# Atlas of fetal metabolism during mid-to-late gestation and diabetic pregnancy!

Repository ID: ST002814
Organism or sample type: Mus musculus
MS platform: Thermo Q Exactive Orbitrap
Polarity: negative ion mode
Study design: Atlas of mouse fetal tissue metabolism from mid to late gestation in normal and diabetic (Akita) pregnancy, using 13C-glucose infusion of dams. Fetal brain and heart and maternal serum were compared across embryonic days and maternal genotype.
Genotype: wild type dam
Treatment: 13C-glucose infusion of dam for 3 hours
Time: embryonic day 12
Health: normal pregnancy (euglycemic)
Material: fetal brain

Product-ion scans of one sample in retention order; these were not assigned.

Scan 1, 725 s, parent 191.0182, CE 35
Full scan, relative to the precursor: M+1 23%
57.0331=4 | 71.0122=1 | 85.0279=32 | 86.0312=4 | 87.0071=58 | 87.0276=1 | 88.0104=5 | 101.0226=1 |
110.9747=1 | 111.0071=100 | 111.0365=1 | 112.0104=12 | 129.0176=8 | 154.9975=2 | 173.0074=2 | 191.0183=6

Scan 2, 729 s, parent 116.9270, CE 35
60.9916=2 | 72.9680=1 | 73.0278=1 | 99.9241=17 | 100.9243=1 | 116.9269=100

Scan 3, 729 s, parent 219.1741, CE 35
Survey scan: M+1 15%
78.9574=1 | 219.1741=100

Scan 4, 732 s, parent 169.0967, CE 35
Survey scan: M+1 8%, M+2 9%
71.0122=12 | 96.9680=7 | 125.0956=12 | 130.1127=7 | 142.1218=9 | 169.0967=100

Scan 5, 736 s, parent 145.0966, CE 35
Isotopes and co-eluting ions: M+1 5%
56.9943=4 | 60.9917=1 | 83.0485=1 | 100.9242=2 | 100.9839=1 | 101.0590=1 | 102.0543=1 | 145.0966=100

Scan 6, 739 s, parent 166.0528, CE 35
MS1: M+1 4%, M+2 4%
60.9914=1 | 68.9942=11 | 79.9557=34 | 80.9636=3 | 122.0230=1 | 122.0309=1 | 122.9659=3 | 140.9765=2 |
166.0527=100

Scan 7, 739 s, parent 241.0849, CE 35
78.9574=18 | 94.9765=4 | 96.9679=21 | 98.8569=5 | 111.0267=4 | 145.0967=100 | 179.0026=5 | 225.0263=5

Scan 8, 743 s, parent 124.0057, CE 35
63.9855=11 | 79.9557=42 | 87.9239=25 | 124.0059=100

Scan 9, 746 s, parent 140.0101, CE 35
53.0051=5 | 73.0281=11 | 74.9921=47 | 78.9574=100 | 140.0095=11

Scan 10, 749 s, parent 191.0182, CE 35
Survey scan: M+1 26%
57.0331=3 | 85.0279=32 | 86.0311=3 | 87.0072=48 | 88.0105=3 | 110.9747=2 | 111.0071=100 | 111.0353=1 |
112.0105=12 | 129.0175=7 | 173.0073=2 | 191.0181=7

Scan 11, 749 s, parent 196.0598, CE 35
78.9573=8 | 110.0233=100 | 115.0204=20 | 177.8936=68 | 178.8914=24 | 178.9172=10

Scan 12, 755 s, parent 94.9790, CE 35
76.9684=100 | 77.9679=1 | 94.9790=72

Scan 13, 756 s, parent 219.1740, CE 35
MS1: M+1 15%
145.9757=1 | 215.0342=1 | 219.1741=100

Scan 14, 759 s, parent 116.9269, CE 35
60.9916=4 | 72.9680=2 | 73.0279=4 | 74.9921=1 | 99.9241=18 | 116.9269=100

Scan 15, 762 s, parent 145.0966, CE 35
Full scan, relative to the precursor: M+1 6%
56.9942=6 | 60.9915=1 | 83.0486=1 | 99.0411=1 | 99.0912=1 | 100.9240=1 | 100.9835=1 | 101.0591=2 |
102.0543=4 | 128.0335=2 | 128.0697=1 | 145.0966=100

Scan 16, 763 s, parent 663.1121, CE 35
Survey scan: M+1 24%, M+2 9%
71.0139=3 | 110.0232=8 | 111.0071=14 | 119.8646=3 | 128.0330=6 | 145.0971=4 | 147.9603=4 | 166.0464=19 |
168.0260=32 | 173.0082=4 | 192.0260=9 | 194.0420=62 | 212.0056=5 | 212.9994=6 | 220.0212=7 | 238.0334=100 |
254.0498=4 | 342.0426=42 | 387.3064=4 | 464.5220=4

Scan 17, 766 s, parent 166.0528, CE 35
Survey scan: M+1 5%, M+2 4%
60.9916=1 | 68.9942=13 | 79.9348=1 | 79.9557=36 | 80.9635=3 | 122.0313=1 | 122.9659=3 | 140.9762=2 |
166.0527=100

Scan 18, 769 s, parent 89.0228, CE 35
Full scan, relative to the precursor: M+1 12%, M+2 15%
59.0123=5 | 71.0123=3 | 73.0099=3 | 89.0228=100

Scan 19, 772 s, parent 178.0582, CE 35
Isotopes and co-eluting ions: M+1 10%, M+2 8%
50.9744=23 | 70.9680=25 | 72.9256=25 | 75.0402=25 | 87.0072=100 | 90.9221=46 | 94.9914=41 | 108.9327=88 |
120.0452=26 | 125.0229=31 | 156.9205=50 | 161.0441=33

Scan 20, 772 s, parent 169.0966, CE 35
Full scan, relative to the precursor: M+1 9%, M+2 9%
125.0954=5 | 142.1216=8 | 152.1070=5 | 169.0966=100

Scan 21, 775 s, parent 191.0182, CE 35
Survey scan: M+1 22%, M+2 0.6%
57.0332=5 | 59.0124=1 | 63.0894=1 | 71.0126=3 | 76.1117=1 | 85.0278=29 | 86.0313=3 | 87.0072=68 |
88.0107=4 | 101.0231=1 | 111.0072=100 | 112.0104=13 | 129.0172=8 | 154.9980=1 | 173.0069=2 | 191.0183=8

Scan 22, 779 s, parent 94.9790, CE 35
76.9684=100 | 94.9789=73

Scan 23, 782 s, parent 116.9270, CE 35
60.9916=5 | 72.9682=2 | 73.0280=3 | 74.9922=1 | 99.9241=16 | 116.9269=100

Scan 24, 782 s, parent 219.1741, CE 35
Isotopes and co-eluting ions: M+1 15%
219.0849=1 | 219.1384=1 | 219.1742=100 | 219.2197=1 | 219.2514=1

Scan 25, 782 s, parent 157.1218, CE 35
74.9922=7 | 78.9575=3 | 90.9698=100 | 99.8674=3 | 113.0592=6 | 116.9273=3 | 157.1218=88

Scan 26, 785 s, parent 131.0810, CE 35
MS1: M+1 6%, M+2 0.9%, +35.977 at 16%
87.0434=14 | 87.0741=3 | 88.0387=6 | 131.0809=100

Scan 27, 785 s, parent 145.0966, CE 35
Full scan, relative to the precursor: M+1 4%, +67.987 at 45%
56.9943=33 | 60.9915=7 | 70.0282=3 | 74.9627=2 | 83.0485=7 | 100.9240=5 | 100.9839=5 | 101.0592=11 |
102.0544=10 | 102.0613=3 | 145.0966=100

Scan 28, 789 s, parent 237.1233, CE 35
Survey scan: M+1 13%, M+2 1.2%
50.9834=1 | 61.9868=4 | 78.9575=2 | 81.0603=1 | 128.1671=2 | 130.0289=2 | 158.9243=2 | 166.0530=12 |
193.1332=12 | 218.9085=2 | 237.1234=100

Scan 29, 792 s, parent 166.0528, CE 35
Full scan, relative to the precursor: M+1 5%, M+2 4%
56.9941=1 | 60.9915=1 | 68.9942=12 | 79.9557=35 | 80.9635=3 | 122.0316=1 | 122.9657=4 | 140.9764=2 |
166.0527=100

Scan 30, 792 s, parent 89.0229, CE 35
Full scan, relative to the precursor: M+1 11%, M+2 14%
58.9432=2 | 58.9773=2 | 59.0122=3 | 68.0146=2 | 73.0102=3 | 89.0228=100

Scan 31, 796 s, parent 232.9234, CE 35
83.0487=18 | 96.9679=4 | 128.9207=3 | 210.9182=4 | 214.8828=4 | 214.9128=100 | 232.9234=65

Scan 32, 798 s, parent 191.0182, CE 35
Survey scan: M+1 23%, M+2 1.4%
57.0331=7 | 69.9762=2 | 71.0124=2 | 85.0279=30 | 87.0072=70 | 88.0106=5 | 111.0072=100 | 112.0106=10 |
129.0177=8 | 191.0186=6

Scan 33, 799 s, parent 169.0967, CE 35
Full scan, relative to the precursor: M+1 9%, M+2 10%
56.9812=5 | 71.0121=12 | 78.9575=10 | 93.8677=6 | 125.0580=5 | 125.0956=12 | 169.0968=100

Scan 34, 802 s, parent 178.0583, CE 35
78.9574=91 | 87.0072=52 | 87.0642=42 | 90.9218=68 | 90.9697=46 | 94.9913=71 | 108.9325=100 | 134.9712=40 |
161.0441=86

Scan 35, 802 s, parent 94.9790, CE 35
76.9684=100 | 77.9680=1 | 94.9790=71

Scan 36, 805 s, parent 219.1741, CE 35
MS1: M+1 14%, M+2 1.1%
219.0861=1 | 219.1396=1 | 219.1742=100 | 219.2192=1 | 219.2512=1

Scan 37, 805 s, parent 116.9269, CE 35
59.0122=1 | 60.9916=8 | 72.9682=3 | 73.0279=4 | 74.9922=2 | 99.9242=18 | 100.9243=1 | 116.9269=100

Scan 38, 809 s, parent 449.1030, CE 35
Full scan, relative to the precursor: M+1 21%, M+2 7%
82.0284=3 | 83.0489=4 | 102.0547=6 | 110.0232=10 | 111.0073=4 | 127.0495=3 | 128.0335=100 | 141.1839=3 |
146.0441=33 | 150.0177=3 | 152.0706=6 | 154.0496=4 | 169.0971=4 | 178.0494=10 | 195.0749=6 | 196.0603=11 |
197.0556=3 | 198.0394=8 | 213.0866=8 | 221.0551=8 | 222.0405=4 | 239.0663=14 | 257.0774=4 | 266.0288=3 |
418.7173=3

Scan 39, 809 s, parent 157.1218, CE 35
74.9919=8 | 75.9926=2 | 78.9574=4 | 90.9697=100 | 113.0592=6 | 152.9901=2 | 157.1217=65

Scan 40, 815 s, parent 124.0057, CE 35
79.9557=50 | 84.0903=17 | 87.9238=18 | 124.0059=100

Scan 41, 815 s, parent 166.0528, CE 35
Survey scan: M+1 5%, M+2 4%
56.9941=1 | 60.9915=1 | 68.9942=12 | 79.9557=34 | 79.9762=1 | 80.9635=2 | 122.0312=1 | 122.9658=5 |
140.9765=3 | 166.0527=100

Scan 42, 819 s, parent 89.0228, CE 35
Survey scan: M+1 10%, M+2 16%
59.0123=4 | 71.0123=4 | 73.0098=4 | 89.0228=100

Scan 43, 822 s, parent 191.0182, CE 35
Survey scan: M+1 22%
52.9992=2 | 57.0330=4 | 67.0174=2 | 85.0278=41 | 87.0072=77 | 111.0071=100 | 111.0359=3 | 112.0105=15 |
118.8563=2 | 129.0178=10 | 147.1017=2 | 164.9377=4 | 167.1888=2 | 191.0180=7

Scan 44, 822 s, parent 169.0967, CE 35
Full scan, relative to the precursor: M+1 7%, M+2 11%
71.0123=9 | 125.0957=16 | 132.0811=6 | 142.1219=7 | 169.0966=100

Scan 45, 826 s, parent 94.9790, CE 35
76.9684=100 | 77.9679=1 | 94.9790=70

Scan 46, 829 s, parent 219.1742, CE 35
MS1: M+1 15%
219.0952=1 | 219.1398=1 | 219.1742=100 | 219.2117=1 | 219.2181=1 | 219.2656=1

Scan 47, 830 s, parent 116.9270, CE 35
60.9916=9 | 72.9682=4 | 72.9718=1 | 73.0279=5 | 74.9924=2 | 99.9242=19 | 100.9245=1 | 116.9269=100

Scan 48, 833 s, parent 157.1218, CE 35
74.9924=9 | 78.9573=3 | 90.9476=2 | 90.9698=100 | 109.1067=2 | 113.0590=6 | 116.9272=2 | 133.0161=2 |
134.9716=3 | 157.1218=57

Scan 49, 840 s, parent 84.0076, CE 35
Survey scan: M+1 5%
50.4160=78 | 51.4841=81 | 53.8963=86 | 60.7457=96 | 61.0657=100

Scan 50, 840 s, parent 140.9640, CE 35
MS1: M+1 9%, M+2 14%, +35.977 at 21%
51.9998=2 | 56.9943=3 | 60.9915=2 | 69.0394=2 | 74.9922=100 | 75.9929=5 | 140.9641=4

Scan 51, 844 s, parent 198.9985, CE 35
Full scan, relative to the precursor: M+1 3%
58.9923=20 | 68.9942=30 | 74.9919=2 | 78.9573=2 | 92.0713=1 | 115.0563=1 | 128.9571=2 | 128.9952=100 |
130.9908=3 | 132.9828=2 | 146.9858=16 | 154.9584=9 | 158.9860=1 | 176.9410=3 | 180.9412=2
